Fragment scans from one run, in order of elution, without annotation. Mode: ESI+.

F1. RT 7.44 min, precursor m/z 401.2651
401.265 (I=100), 327.228 (I=50), 328.231 (I=15), 119.008 (I=6), 137.062 (I=6), 140.076 (I=6), 378.004 (I=5), 199.069 (I=4), 85.031 (I=4), 177.122 (I=4), 299.164 (I=4), 155.008 (I=4), 207.034 (I=4), 354.329 (I=4)

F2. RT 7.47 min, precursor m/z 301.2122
301.212 (I=100), 258.252 (I=27), 240.241 (I=8), 257.247 (I=7), 276.267 (I=6), 259.259 (I=4), 299.159 (I=3), 103.076 (I=3), 239.249 (I=3), 275.257 (I=2), 95.088 (I=2), 275.210 (I=2), 96.081 (I=2), 137.136 (I=2)

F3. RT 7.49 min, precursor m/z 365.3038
365.301 (I=100), 363.288 (I=12), 231.082 (I=3), 363.180 (I=3), 286.126 (I=3), 115.061 (I=2), 265.147 (I=2), 177.014 (I=2), 155.004 (I=2), 219.043 (I=2), 205.013 (I=2), 233.083 (I=2), 161.135 (I=2), 257.151 (I=2)

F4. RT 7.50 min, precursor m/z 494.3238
494.322 (I=100), 212.065 (I=23), 242.036 (I=17), 329.239 (I=15), 351.297 (I=15), 492.429 (I=11), 252.267 (I=9), 138.061 (I=9), 184.057 (I=9), 386.310 (I=9), 399.866 (I=9), 310.952 (I=9), 477.216 (I=9), 355.264 (I=8)

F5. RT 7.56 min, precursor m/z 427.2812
427.281 (I=100), 325.212 (I=38), 147.039 (I=18), 425.214 (I=5), 326.217 (I=4), 425.258 (I=2), 120.084 (I=2), 166.090 (I=2), 379.287 (I=2), 147.005 (I=2), 85.029 (I=1), 263.991 (I=1), 259.205 (I=1), 273.990 (I=1)

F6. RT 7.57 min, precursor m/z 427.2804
427.281 (I=100), 325.212 (I=38), 147.041 (I=25), 326.212 (I=11), 148.042 (I=2), 166.088 (I=2), 119.086 (I=2), 85.028 (I=2), 327.221 (I=2), 256.235 (I=2), 185.137 (I=2), 195.093 (I=2), 408.379 (I=1), 319.301 (I=1)

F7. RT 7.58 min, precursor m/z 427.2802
427.282 (I=100), 325.209 (I=37), 166.090 (I=18), 147.038 (I=16), 120.081 (I=7), 398.366 (I=6), 425.361 (I=6), 303.279 (I=6), 341.086 (I=6), 149.057 (I=5), 155.110 (I=5), 197.133 (I=5), 408.401 (I=5), 425.286 (I=5)

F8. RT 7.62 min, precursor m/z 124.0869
124.086 (I=100), 108.056 (I=3)

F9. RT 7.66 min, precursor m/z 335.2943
335.299 (I=100), 333.204 (I=15), 119.085 (I=14), 165.158 (I=13), 137.097 (I=12), 95.074 (I=10), 95.090 (I=10), 240.129 (I=10), 197.137 (I=10), 171.012 (I=9), 151.148 (I=9), 332.384 (I=9), 107.086 (I=8), 149.137 (I=8)

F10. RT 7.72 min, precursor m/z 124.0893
124.087 (I=100), 84.043 (I=4), 107.060 (I=4), 116.970 (I=2)

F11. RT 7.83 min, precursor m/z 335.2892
217.098 (I=100), 81.069 (I=94), 82.073 (I=64), 126.025 (I=56), 139.086 (I=56), 109.101 (I=50), 273.981 (I=50), 123.113 (I=48), 219.177 (I=48), 273.147 (I=48), 303.281 (I=46), 170.124 (I=44), 278.208 (I=44), 137.130 (I=40)

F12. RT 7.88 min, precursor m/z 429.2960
429.300 (I=100), 327.225 (I=37), 427.306 (I=15), 158.965 (I=10), 409.385 (I=10), 243.293 (I=9), 147.040 (I=8), 185.892 (I=6), 386.238 (I=6), 83.084 (I=6), 311.294 (I=6), 148.044 (I=5), 205.192 (I=5), 119.083 (I=5)

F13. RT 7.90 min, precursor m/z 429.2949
429.301 (I=100), 427.302 (I=36), 327.230 (I=32), 328.228 (I=11), 147.037 (I=11), 135.113 (I=9), 90.976 (I=8), 110.021 (I=8), 226.959 (I=8), 361.033 (I=8), 383.351 (I=7), 322.054 (I=7), 147.112 (I=6), 408.393 (I=6)

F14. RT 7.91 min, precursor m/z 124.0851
124.087 (I=100), 76.058 (I=1), 83.064 (I=1), 115.964 (I=1)

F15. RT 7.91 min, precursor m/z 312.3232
312.328 (I=100), 310.310 (I=11), 297.356 (I=8), 88.070 (I=7), 219.951 (I=7), 226.987 (I=6), 149.131 (I=5), 193.962 (I=4), 270.135 (I=4)

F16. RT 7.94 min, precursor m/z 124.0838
124.086 (I=100), 84.042 (I=3), 116.969 (I=1), 83.061 (I=1)

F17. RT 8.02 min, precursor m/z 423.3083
423.310 (I=100), 421.336 (I=19), 400.232 (I=8), 191.020 (I=8), 312.131 (I=7), 421.237 (I=7), 314.289 (I=6), 377.223 (I=6), 349.289 (I=6), 359.213 (I=5), 181.162 (I=5), 176.988 (I=4), 264.290 (I=4), 311.131 (I=4)

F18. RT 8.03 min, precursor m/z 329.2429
329.242 (I=100), 286.286 (I=14), 327.147 (I=4), 224.208 (I=4), 268.268 (I=4), 96.092 (I=3), 95.087 (I=3), 165.117 (I=3), 303.296 (I=3), 128.151 (I=3), 148.006 (I=3), 239.095 (I=3), 227.174 (I=2), 165.087 (I=2)

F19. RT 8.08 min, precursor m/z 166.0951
124.086 (I=100), 84.048 (I=8), 150.069 (I=8), 106.062 (I=7), 107.061 (I=7), 120.075 (I=6), 125.968 (I=5)

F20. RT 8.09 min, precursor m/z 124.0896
124.087 (I=100), 83.060 (I=2)

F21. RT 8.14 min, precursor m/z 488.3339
488.336 (I=100), 486.298 (I=11), 166.090 (I=9), 210.122 (I=8), 351.200 (I=7), 400.209 (I=7), 190.904 (I=6), 300.809 (I=6), 169.195 (I=5), 264.268 (I=5), 477.354 (I=5), 479.344 (I=5), 435.213 (I=5), 314.275 (I=5)

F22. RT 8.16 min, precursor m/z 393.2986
393.297 (I=100), 364.878 (I=11), 351.201 (I=10), 288.126 (I=10), 250.908 (I=10), 162.909 (I=9), 391.256 (I=8), 367.115 (I=8), 372.740 (I=8), 217.046 (I=7), 224.885 (I=7), 251.058 (I=7), 264.267 (I=7), 194.021 (I=7)

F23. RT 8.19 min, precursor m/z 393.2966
149.025 (I=100), 393.297 (I=31), 167.034 (I=11), 213.071 (I=9), 150.028 (I=9), 178.021 (I=8), 185.008 (I=7), 218.080 (I=7), 281.108 (I=7), 153.129 (I=6), 183.022 (I=6), 80.947 (I=5), 200.928 (I=5), 256.986 (I=5)

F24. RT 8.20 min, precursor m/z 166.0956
124.086 (I=100), 83.057 (I=11), 125.071 (I=8), 123.076 (I=6), 150.061 (I=6), 120.078 (I=6), 109.001 (I=5)

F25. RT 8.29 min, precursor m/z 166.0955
166.099 (I=100), 124.088 (I=97), 125.094 (I=13), 125.067 (I=10), 124.130 (I=8), 107.060 (I=6), 83.060 (I=4), 126.077 (I=4), 148.083 (I=4)

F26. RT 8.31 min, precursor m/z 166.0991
124.085 (I=100), 166.096 (I=67), 125.086 (I=10), 125.070 (I=9), 78.035 (I=8), 111.077 (I=5), 151.008 (I=5), 123.084 (I=5), 124.054 (I=4), 126.952 (I=4)

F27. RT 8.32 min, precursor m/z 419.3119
419.314 (I=100), 82.945 (I=12), 80.949 (I=11), 416.469 (I=9), 331.269 (I=7), 139.112 (I=6), 251.062 (I=5), 417.371 (I=5), 293.176 (I=5), 242.845 (I=5), 394.837 (I=5), 285.959 (I=5), 337.060 (I=4), 259.249 (I=4)

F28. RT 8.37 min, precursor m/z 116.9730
116.971 (I=100), 74.939 (I=60), 81.869 (I=49), 88.076 (I=40), 110.960 (I=33), 76.931 (I=32), 94.944 (I=23)

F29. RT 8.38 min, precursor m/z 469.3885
469.388 (I=100), 431.290 (I=13), 190.899 (I=12), 229.052 (I=12), 282.009 (I=11), 284.812 (I=11), 136.969 (I=10), 467.259 (I=9), 140.066 (I=8), 225.134 (I=8), 325.877 (I=8), 466.533 (I=8), 151.147 (I=8), 163.899 (I=8)

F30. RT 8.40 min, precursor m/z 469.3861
469.385 (I=100), 284.813 (I=15), 97.032 (I=13), 303.849 (I=8), 450.348 (I=7), 155.015 (I=7), 467.799 (I=7), 458.764 (I=6), 240.865 (I=6), 164.990 (I=6), 302.825 (I=6), 237.236 (I=5), 467.754 (I=5), 414.220 (I=5)

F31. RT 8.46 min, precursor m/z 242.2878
184.888 (I=100), 99.076 (I=50), 168.067 (I=34), 233.891 (I=25), 88.075 (I=24)

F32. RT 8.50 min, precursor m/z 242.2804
242.284 (I=100), 85.101 (I=12), 153.069 (I=4), 230.859 (I=4), 177.998 (I=3), 223.170 (I=3), 182.891 (I=3)

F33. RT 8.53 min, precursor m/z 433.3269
433.332 (I=100), 226.955 (I=29), 431.283 (I=8), 85.104 (I=7), 245.114 (I=7), 431.401 (I=7), 331.258 (I=6), 377.163 (I=6), 242.853 (I=6), 409.015 (I=5), 413.373 (I=5), 195.000 (I=5), 252.880 (I=5), 384.725 (I=5)

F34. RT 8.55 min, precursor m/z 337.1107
335.099 (I=100), 169.026 (I=95), 95.088 (I=64), 251.088 (I=64), 174.099 (I=62), 326.917 (I=62), 335.191 (I=62), 83.081 (I=60), 167.065 (I=60), 245.053 (I=55), 275.922 (I=50), 331.873 (I=50), 184.882 (I=48), 317.292 (I=48)

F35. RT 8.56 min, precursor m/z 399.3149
268.295 (I=100), 124.086 (I=58), 167.181 (I=56), 133.975 (I=55), 85.030 (I=49), 116.974 (I=49), 226.951 (I=45), 80.945 (I=44), 184.894 (I=42), 302.819 (I=42), 303.193 (I=40), 157.022 (I=38), 164.932 (I=38), 240.034 (I=38)

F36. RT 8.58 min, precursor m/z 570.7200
570.719 (I=100), 568.572 (I=30), 184.888 (I=22), 135.103 (I=13), 354.821 (I=11), 258.156 (I=10), 165.168 (I=10), 283.263 (I=9), 285.288 (I=9), 406.272 (I=9), 569.164 (I=9), 81.033 (I=9), 80.949 (I=8), 426.314 (I=8)

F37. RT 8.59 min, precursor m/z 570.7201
570.719 (I=100), 186.118 (I=7), 117.088 (I=7), 284.289 (I=5), 164.015 (I=5), 247.827 (I=4), 282.284 (I=4), 286.816 (I=4), 492.831 (I=4), 568.580 (I=4), 351.227 (I=4), 210.042 (I=4), 283.274 (I=3), 284.814 (I=3)

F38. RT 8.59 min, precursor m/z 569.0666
255.155 (I=100), 186.122 (I=96), 310.290 (I=84), 215.142 (I=76), 323.051 (I=63), 329.956 (I=63), 252.877 (I=61), 169.043 (I=59), 267.173 (I=59), 446.970 (I=59), 203.063 (I=57), 566.622 (I=57), 184.889 (I=53), 264.248 (I=53)

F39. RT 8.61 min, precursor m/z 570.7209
570.723 (I=100), 117.090 (I=26), 568.569 (I=15), 81.031 (I=13), 186.125 (I=11), 247.827 (I=11), 244.167 (I=8), 457.141 (I=7), 190.903 (I=7), 267.175 (I=7), 568.394 (I=7), 346.774 (I=6), 226.952 (I=5), 247.807 (I=5)

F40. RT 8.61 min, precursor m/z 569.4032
186.126 (I=100), 352.808 (I=83), 566.591 (I=76), 565.953 (I=57), 287.227 (I=54), 423.157 (I=49), 567.612 (I=49), 97.064 (I=47), 162.015 (I=46), 222.133 (I=46), 311.304 (I=46), 523.027 (I=44), 320.852 (I=43), 115.076 (I=40)

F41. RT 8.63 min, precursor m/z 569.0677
215.145 (I=100), 186.123 (I=81), 282.276 (I=81), 566.601 (I=75), 117.084 (I=60), 200.946 (I=55), 310.322 (I=52), 567.537 (I=51), 283.284 (I=49), 267.177 (I=47), 331.233 (I=47), 400.733 (I=46), 486.661 (I=45), 566.657 (I=39)

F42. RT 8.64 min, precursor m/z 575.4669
575.465 (I=100), 346.786 (I=15), 296.231 (I=12), 265.181 (I=10), 573.357 (I=10), 573.390 (I=10), 333.963 (I=9), 508.521 (I=8), 95.048 (I=8), 572.058 (I=7), 321.237 (I=7), 572.728 (I=7), 573.062 (I=7), 573.232 (I=7)

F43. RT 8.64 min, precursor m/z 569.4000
311.316 (I=100), 287.194 (I=80), 81.032 (I=74), 567.363 (I=67), 215.141 (I=61), 311.280 (I=61), 294.713 (I=57), 258.083 (I=54), 496.324 (I=51), 566.661 (I=51), 284.816 (I=49), 194.105 (I=48), 421.324 (I=48), 536.434 (I=48)

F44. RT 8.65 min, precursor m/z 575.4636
575.465 (I=100), 430.092 (I=6), 87.040 (I=6), 198.157 (I=6), 138.051 (I=6), 321.236 (I=6), 80.944 (I=5), 264.260 (I=5), 572.041 (I=5), 144.024 (I=5), 573.374 (I=5), 114.088 (I=5), 194.081 (I=5), 321.269 (I=5)

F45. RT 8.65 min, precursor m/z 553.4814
550.630 (I=100), 551.635 (I=55), 298.344 (I=10), 263.234 (I=6), 299.346 (I=4), 80.949 (I=3), 550.489 (I=2), 551.563 (I=2), 117.087 (I=2), 550.901 (I=2)

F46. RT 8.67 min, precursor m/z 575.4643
575.463 (I=100), 573.501 (I=17), 321.241 (I=15), 184.887 (I=8), 200.957 (I=7), 573.440 (I=7), 573.364 (I=7), 121.099 (I=6), 186.132 (I=5), 278.231 (I=5), 142.024 (I=5), 93.067 (I=5), 127.093 (I=5), 333.334 (I=5)

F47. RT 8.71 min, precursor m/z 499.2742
499.273 (I=100), 184.887 (I=22), 284.820 (I=17), 497.389 (I=16), 226.954 (I=14), 302.825 (I=12), 101.075 (I=11), 285.813 (I=11), 362.930 (I=10), 481.449 (I=9), 179.066 (I=9), 497.349 (I=9), 257.203 (I=8), 80.951 (I=8)

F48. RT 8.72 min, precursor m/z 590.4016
587.548 (I=100), 590.405 (I=51), 588.549 (I=49), 477.852 (I=12), 175.131 (I=11), 310.302 (I=11), 327.344 (I=9), 162.910 (I=8), 184.078 (I=8), 438.297 (I=8), 236.240 (I=7), 266.947 (I=7), 282.826 (I=7), 343.164 (I=7)

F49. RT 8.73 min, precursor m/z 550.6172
298.346 (I=100), 299.354 (I=22), 296.324 (I=17), 393.836 (I=14), 446.708 (I=14), 461.340 (I=13), 175.133 (I=12), 501.131 (I=12), 109.104 (I=11), 237.101 (I=11), 481.392 (I=11), 509.411 (I=11), 133.171 (I=11), 177.120 (I=11)

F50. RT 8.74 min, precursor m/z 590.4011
590.404 (I=100), 587.553 (I=81), 264.267 (I=25), 588.555 (I=19), 117.090 (I=18), 310.312 (I=15), 384.743 (I=12), 588.890 (I=11), 588.502 (I=11), 587.009 (I=10), 579.326 (I=7), 550.750 (I=7), 109.103 (I=7), 587.076 (I=7)

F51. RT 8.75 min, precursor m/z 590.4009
590.402 (I=100), 587.549 (I=54), 588.547 (I=22), 81.031 (I=8), 310.307 (I=8), 117.090 (I=7), 371.248 (I=6), 264.276 (I=5), 588.384 (I=5), 302.210 (I=5), 352.821 (I=5), 343.161 (I=5), 576.575 (I=4), 578.158 (I=4)

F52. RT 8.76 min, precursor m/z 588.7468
585.476 (I=100), 253.180 (I=89), 352.806 (I=80), 267.850 (I=75), 184.893 (I=70), 495.335 (I=70), 284.812 (I=63), 218.915 (I=61), 115.073 (I=59), 206.152 (I=59), 565.355 (I=59), 524.668 (I=57), 461.213 (I=54), 79.053 (I=52)

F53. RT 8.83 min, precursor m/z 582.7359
263.234 (I=100), 175.133 (I=67), 99.083 (I=59), 579.656 (I=54), 80.947 (I=53), 248.866 (I=50), 305.882 (I=50), 282.256 (I=49), 371.240 (I=49), 83.086 (I=45), 264.247 (I=45), 282.281 (I=44), 97.103 (I=40), 237.262 (I=40)

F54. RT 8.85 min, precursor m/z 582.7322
117.092 (I=100), 279.233 (I=65), 186.118 (I=51), 215.144 (I=49), 525.829 (I=36), 389.255 (I=35), 175.134 (I=34), 281.251 (I=34), 282.278 (I=31), 128.122 (I=30), 184.887 (I=30), 558.023 (I=28), 579.674 (I=28), 238.237 (I=26)

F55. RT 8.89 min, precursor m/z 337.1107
167.930 (I=100), 232.890 (I=86), 177.168 (I=80), 107.049 (I=74), 121.101 (I=69), 222.129 (I=69), 248.950 (I=60), 197.001 (I=57), 279.117 (I=51), 320.129 (I=46)

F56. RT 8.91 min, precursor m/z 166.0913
124.087 (I=100), 149.068 (I=10), 148.082 (I=7), 84.045 (I=6), 125.077 (I=6), 149.093 (I=5), 106.047 (I=4), 150.064 (I=3), 111.068 (I=3), 107.056 (I=3)

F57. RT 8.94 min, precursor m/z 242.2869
242.285 (I=100), 184.896 (I=12), 85.099 (I=9), 155.806 (I=5), 107.965 (I=4), 161.080 (I=4), 179.976 (I=4), 224.049 (I=4), 226.095 (I=4), 228.096 (I=3)

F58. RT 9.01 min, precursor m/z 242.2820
242.285 (I=100), 184.888 (I=15), 85.103 (I=11), 233.896 (I=8), 185.107 (I=8), 138.968 (I=5), 93.071 (I=5), 107.971 (I=5), 175.037 (I=4)

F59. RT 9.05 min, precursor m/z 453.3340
453.332 (I=100), 187.036 (I=50), 216.924 (I=13), 450.358 (I=9), 184.132 (I=6), 226.955 (I=6), 383.308 (I=5), 436.366 (I=4), 415.411 (I=4), 326.954 (I=4), 284.810 (I=4), 89.058 (I=4), 193.118 (I=4), 451.362 (I=4)

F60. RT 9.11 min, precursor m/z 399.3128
399.309 (I=100), 184.888 (I=16), 268.299 (I=15), 190.905 (I=13), 80.947 (I=12), 369.009 (I=10), 284.815 (I=9), 386.978 (I=9), 293.134 (I=8), 168.050 (I=8), 299.155 (I=8), 119.958 (I=7), 231.060 (I=7), 397.292 (I=7)

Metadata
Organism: Homo sapiens
Instrument: impact
Method: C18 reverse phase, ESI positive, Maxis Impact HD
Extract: ethanol-water (9:1)
Time: day 24
Clinical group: healthy
Material: feces
Study: Malawi Legume Study
MassIVE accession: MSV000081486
